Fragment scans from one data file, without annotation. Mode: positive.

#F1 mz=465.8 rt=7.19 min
m/z 446.4|100  448.5|100  447.4|99  430.2|15  431.4|15  429.5|12  338.3|11  354.4|10  366.4|10  268.3|9  312.3|9  449.4|9  310.3|9  408.4|7  296.2|7  282.3|7  256.3|6  352.3|6  322.3|6  413.4|6  326.2|6  380.4|6  254.3|6  368.3|5  197.1|5  226.3|5  394.5|5  270.3|5  177.0|4  422.5|4  272.2|4  407.4|4  421.5|4  404.6|4  297.1|4  271.2|4.

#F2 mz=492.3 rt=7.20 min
m/z 473.3|100  474.5|64  475.4|12  455.4|10  441.4|6  457.4|6  421.4|5  462.4|4  456.4|4  422.5|4  351.2|4  364.3|4  281.1|4  365.3|4  448.4|3  296.3|3  337.2|3  323.3|3  439.4|3  435.5|3  407.2|3  420.4|3  353.4|3  239.2|3  393.4|3  433.3|3  434.4|3  338.4|3  308.2|3  361.1|3  379.4|3  282.2|2  377.3|2  445.2|2  210.3|2  447.3|2.

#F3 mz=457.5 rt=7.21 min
m/z 372.9|100  356.5|91  439.3|77  205.1|70  291.4|52  332.5|52  387.6|50  189.3|43  303.2|29  225.4|23  344.6|15  439.8|15  317.4|10  330.4|7  261.5|3.

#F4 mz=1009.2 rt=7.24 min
m/z 989.0|100  990.0|80  991.0|36  991.9|22  506.7|12  992.6|7  935.4|6  993.2|6  560.6|4  499.5|4  490.6|4  476.3|3  950.0|3  961.2|3  501.6|3  516.5|3  530.5|3  474.5|3  965.0|3  952.9|3  492.7|3  571.8|3.

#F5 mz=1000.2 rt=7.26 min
m/z 981.0|100  980.0|67  982.1|38  982.9|11  492.7|6  516.4|5  954.5|5  535.4|3  506.5|3  730.7|3  931.0|3  491.6|2  887.0|2  608.4|2  509.5|2  966.0|2.

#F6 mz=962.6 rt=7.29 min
m/z 942.9|100  943.9|47  945.0|26  946.0|7  924.9|6  500.5|6  474.3|5  518.6|5  472.6|5  927.1|5  894.8|4  856.3|4  476.5|4  498.6|4  522.4|4  506.7|3  494.6|3  460.5|3  556.6|3  508.7|3  480.4|3  826.2|3  501.5|3  433.4|3  462.5|3  520.7|3  400.3|3  532.3|3  502.7|3  695.8|3  546.7|3  469.9|3  534.5|3  309.2|2  484.5|2  919.8|2.

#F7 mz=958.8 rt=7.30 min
m/z 940.8|100  938.9|85  941.9|57  939.9|44  480.6|16  493.6|15  508.6|14  494.6|13  506.6|9  464.4|9  450.5|8  422.5|8  504.5|8  436.5|7  481.4|7  509.6|7  492.6|7  478.5|7  452.4|7  454.4|7  924.0|7  490.5|7  467.4|6  438.5|6  466.6|6  498.6|6  922.9|6  449.5|6  448.6|6  532.5|6  476.6|6  465.6|6  484.6|5  477.5|5  495.5|5  451.4|5.

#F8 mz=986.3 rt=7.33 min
m/z 966.8|100  968.0|34  967.5|32  916.5|22  971.8|18  968.9|18  938.7|16  854.4|13  884.2|10  910.7|9  953.0|8  506.7|7  943.4|7  941.9|6  978.1|6  888.7|6  945.7|5  961.6|5  473.3|5  948.0|4  527.1|4  791.7|4  554.0|4  940.2|4  964.4|4  918.7|3  956.4|2  953.5|2  921.6|2  550.9|2  965.3|2.

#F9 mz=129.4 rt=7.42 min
m/z 83.8|100  110.9|95  73.9|42  82.9|19  101.8|7  56.9|6  112.0|5  85.9|5  100.9|4  70.9|4  120.5|3  84.9|2.

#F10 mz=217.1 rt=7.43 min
m/z 199.0|100  198.0|49  80.7|26  173.0|19  200.0|19  189.0|17  171.1|14  187.9|13  175.0|10  154.9|10  170.0|8  147.1|8  187.0|8  157.0|8  148.9|7  144.1|7  207.6|6  181.2|6  128.9|6  161.0|6  174.0|5  172.1|5  84.0|5  100.1|4  143.0|4  208.7|4  185.8|3  134.0|3  125.9|3  201.0|3  90.8|3  208.2|3  182.0|3  163.2|3  160.0|3  133.0|2.

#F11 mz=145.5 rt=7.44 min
m/z 103.8|100  126.9|84  121.9|58  128.0|30  98.9|11  117.0|9  122.7|4  97.0|4  132.9|4  118.0|3  104.9|3  100.0|3  84.8|3  86.0|3  129.0|3.

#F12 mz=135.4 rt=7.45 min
m/z 88.8|100  116.9|74  72.8|36  106.9|26  112.9|20  123.1|13  90.9|11  92.9|11  124.1|10  125.7|8  118.0|8  118.8|8  79.0|7  114.2|5  108.1|4  81.0|4  111.9|3  106.4|3  104.9|3  97.9|3.

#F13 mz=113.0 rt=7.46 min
m/z 69.8|100  104.0|50  89.2|29  90.3|20  102.8|12  95.1|9.

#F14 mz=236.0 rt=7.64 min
m/z 166.0|100  207.0|60  162.0|48  109.9|46  217.0|32  189.9|18  137.9|13  117.9|11  218.0|10  166.9|9  208.0|8  191.0|6  69.8|6  163.0|5  110.9|3  192.0|2.

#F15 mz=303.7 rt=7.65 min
m/z 294.6|100  295.4|30  256.9|15  294.1|13  262.1|11  258.0|11  287.1|11  245.0|9  281.2|8  286.1|6  279.1|6  285.1|4  287.8|4  296.3|3  259.0|3  244.0|2  276.1|2  272.2|2.

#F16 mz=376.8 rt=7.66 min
m/z 230.0|100  359.0|72  358.1|65  261.2|39  316.1|30  244.9|28  357.3|25  330.9|23  262.1|20  248.2|20  316.9|18  347.4|17  341.2|16  367.0|16  286.0|13  277.4|13  229.2|12  367.6|12  353.3|12  231.2|10  308.1|10  218.8|9  331.4|8  286.5|8  118.0|8  332.1|8  263.0|8  155.9|8  196.1|8  339.5|7  147.9|6  285.2|6  301.9|6  351.1|6  290.0|6  371.5|6.

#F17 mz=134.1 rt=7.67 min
m/z 87.0|100  86.0|100  87.9|28  116.0|15  106.9|5.

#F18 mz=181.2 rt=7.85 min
m/z 163.0|100  153.0|23  164.0|16  162.0|14  136.0|12  125.0|11  154.0|10  168.5|8  122.9|7  138.0|7  120.9|6  137.0|6  157.1|6  159.8|6  119.9|5  133.9|5  112.8|5  151.0|4  111.8|4  152.0|4  139.8|4  119.0|4  145.1|4  149.9|3  135.0|3  165.0|3  157.9|3  138.9|3  172.0|3  146.0|3  155.0|3  129.0|2  122.0|2  171.5|2  171.0|2  158.9|2.

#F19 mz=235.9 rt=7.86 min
m/z 165.9|100  207.0|58  162.0|48  109.9|43  217.0|29  118.0|16  189.9|16  137.9|13  166.9|10  208.1|9  218.0|8  191.0|6  69.9|6  163.0|5  110.9|3.

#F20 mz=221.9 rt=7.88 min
m/z 203.0|100  175.0|30  204.0|29  209.8|27  162.9|14  176.0|12  200.8|9  92.0|6  90.9|5  192.9|5  205.1|5  177.1|5  195.0|4  178.0|4  210.5|4  211.9|4  191.8|4  213.2|3  190.9|3  199.0|3  165.0|3  212.6|3  161.1|3  193.9|2  199.6|2  133.0|2  206.8|2.

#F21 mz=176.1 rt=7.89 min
m/z 157.9|100  130.0|77  130.9|11  158.9|8  108.9|6  133.0|5  159.9|5  82.8|5  157.0|5  56.8|4  55.7|3  105.1|3  161.1|3  103.9|3  134.1|3  131.7|2.

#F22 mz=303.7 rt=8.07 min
m/z 294.6|100  295.2|24  256.9|13  295.8|13  287.2|11  294.0|10  258.0|9  262.1|8  245.0|8  281.0|6  286.2|6  279.3|5  285.1|3  271.9|3  281.8|2.

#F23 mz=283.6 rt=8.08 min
m/z 265.0|100  153.9|99  151.9|77  192.7|36  266.1|24  247.2|21  273.4|10  150.0|10  192.0|9  151.1|5  154.9|5  248.1|5  152.9|4  212.1|4  274.0|4  267.1|3  170.0|3  219.0|3  193.6|2  223.0|2  163.1|2  184.0|2.

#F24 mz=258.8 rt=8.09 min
m/z 242.9|100  210.1|63  198.0|20  244.0|17  240.1|16  241.0|11  211.0|10  182.0|8  222.0|5  215.0|4  129.0|4  190.8|4  245.0|4  122.8|3  199.0|3  212.2|3  242.0|3  214.0|3  140.9|2  140.1|2.

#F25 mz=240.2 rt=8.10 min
m/z 222.0|100  223.0|43  128.9|25  195.0|7  197.2|4  196.1|3  194.1|3  212.9|3.

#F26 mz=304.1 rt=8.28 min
m/z 294.6|100  295.2|28  256.9|17  258.0|12  287.1|12  295.7|11  245.0|10  262.1|9  294.0|7  281.0|7  286.1|7  287.8|4  285.2|3  122.8|3  279.1|2  276.1|2  281.6|2  271.2|2.

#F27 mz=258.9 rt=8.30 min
m/z 243.0|100  210.0|62  198.0|20  244.0|17  240.1|13  241.1|9  182.0|9  211.0|8  215.0|5  222.1|5  122.8|4  190.9|4  128.9|4  244.9|3  140.0|3  141.0|3  231.0|2  242.2|2  214.1|2  212.0|2  199.0|2.

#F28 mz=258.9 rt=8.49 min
m/z 242.9|100  210.0|62  198.0|17  240.1|15  244.0|15  211.0|9  241.1|9  182.0|7  231.0|6  129.0|4  215.0|4  222.1|4  140.0|4  141.0|3  199.1|3  212.1|2  242.1|2.

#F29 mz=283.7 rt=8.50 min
m/z 154.0|100  151.9|82  265.1|82  266.1|23  247.2|17  192.4|16  273.6|12  193.1|12  152.9|8  154.9|7  264.5|6  274.1|5  248.1|5  150.9|5  149.9|4  267.1|3  193.8|3.

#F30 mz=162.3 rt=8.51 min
m/z 143.9|100  59.9|20  130.0|20  142.9|18  83.9|17  102.9|16  132.9|14  115.9|13  89.9|10  114.9|8  101.9|6  144.9|5  84.9|2  133.9|2.

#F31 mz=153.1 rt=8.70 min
m/z 110.8|100  134.9|77  133.9|69  111.8|58  109.9|42  128.8|33  129.8|23  140.5|22  143.7|12  107.9|11  136.0|11  124.9|11  108.9|10  131.4|9  105.8|8  141.3|8  93.0|7  123.9|7  123.0|7  94.9|7  107.1|6  83.9|5  69.9|5  95.9|4  94.0|4  80.9|3  127.8|3  81.8|3  138.0|3  132.0|3  139.9|3  142.8|3  121.0|3  144.6|3  97.0|2.

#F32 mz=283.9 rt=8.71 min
m/z 154.0|100  151.9|82  265.0|73  192.4|26  266.1|20  273.6|10  274.3|10  193.1|10  155.1|8  151.0|5  248.2|4  153.0|4  267.0|4  169.0|3  150.0|3  247.0|2.

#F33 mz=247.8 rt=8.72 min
m/z 118.0|100  229.0|20  229.9|19  201.0|8  231.0|4  118.9|3  184.0|2.

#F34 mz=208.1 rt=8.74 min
m/z 181.1|100  124.9|96  83.9|48  152.9|31  151.9|17  69.8|13  111.9|6  180.1|4  167.0|3  199.1|3  190.8|2.

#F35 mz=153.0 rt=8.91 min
m/z 134.9|100  110.9|82  111.9|59  133.9|46  109.8|39  128.8|27  129.9|24  141.1|16  143.7|14  140.2|13  135.9|11  105.9|10  124.9|10  109.0|10  123.8|9  107.0|9  95.0|8  92.9|7  107.9|7  123.0|6  144.6|5  131.3|5  127.8|5  83.9|4  120.8|4  132.1|3  70.0|3  82.0|3  80.9|2  96.9|2  95.9|2.

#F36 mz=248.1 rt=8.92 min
m/z 118.0|100  230.0|21  228.9|20  201.0|8  231.0|8  118.9|6.

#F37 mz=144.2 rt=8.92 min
m/z 96.9|100  134.5|29  100.9|26  131.4|18  97.9|17  124.9|16  101.8|7  125.9|7  83.9|5  122.9|4  122.4|4  131.9|3  135.1|3.

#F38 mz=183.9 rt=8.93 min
m/z 165.9|100  174.3|92  164.9|78  171.3|47  137.9|32  104.9|26  156.1|23  155.0|22  141.8|21  175.0|17  172.1|16  124.9|15  139.9|14  136.9|14  104.0|11  166.9|8  153.4|8  160.4|8  148.0|7  139.0|7  111.9|6  116.1|6  159.9|5  136.0|5  161.1|5  155.5|5  152.9|5  168.9|4  142.9|4  164.1|4  114.8|4  123.1|4  83.9|4  86.0|3  162.3|3  69.8|3.

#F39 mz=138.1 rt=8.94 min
m/z 109.8|100  119.8|86  81.0|32  123.1|18  129.5|17  95.0|13  108.7|13  82.0|5  95.7|4.

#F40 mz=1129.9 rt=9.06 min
m/z 1107.2|100  1080.5|68  1081.4|38  1015.4|23  1108.0|21  1115.8|20  1050.2|14  1029.1|14  1111.4|13  1072.0|11  1071.3|11  1062.7|11  1108.5|11  1082.0|10  1110.5|9  830.5|9  1112.0|9  1059.1|9  1098.8|8  1072.7|7  1016.0|7  1058.4|7  1030.4|7  1020.9|5  1049.6|5  1103.5|5  1021.5|5  1104.7|5  1105.6|5  1117.2|4  1085.1|4  994.5|4  1051.4|4  1109.1|3  1106.3|3  931.5|3.

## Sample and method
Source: Streptomyces roseosporus
MS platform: LTQ FT
Study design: Streptomyces roseosporus colonies grown on agar were treated with an actinobacterial signaling metabolite and compared with untreated controls. Colonies were sampled by nanoDESI-MS over several days to follow the effect of the signal.
Sample: treatment: actinobacterial signaling metabolite (HYM); medium: agar medium; method: nanoDESI-MS, LTQ FT; time: day 3; extract: polar; material: colony on agar
Title: Streptomyces roseosporus vs. bacterial signaling metabolite
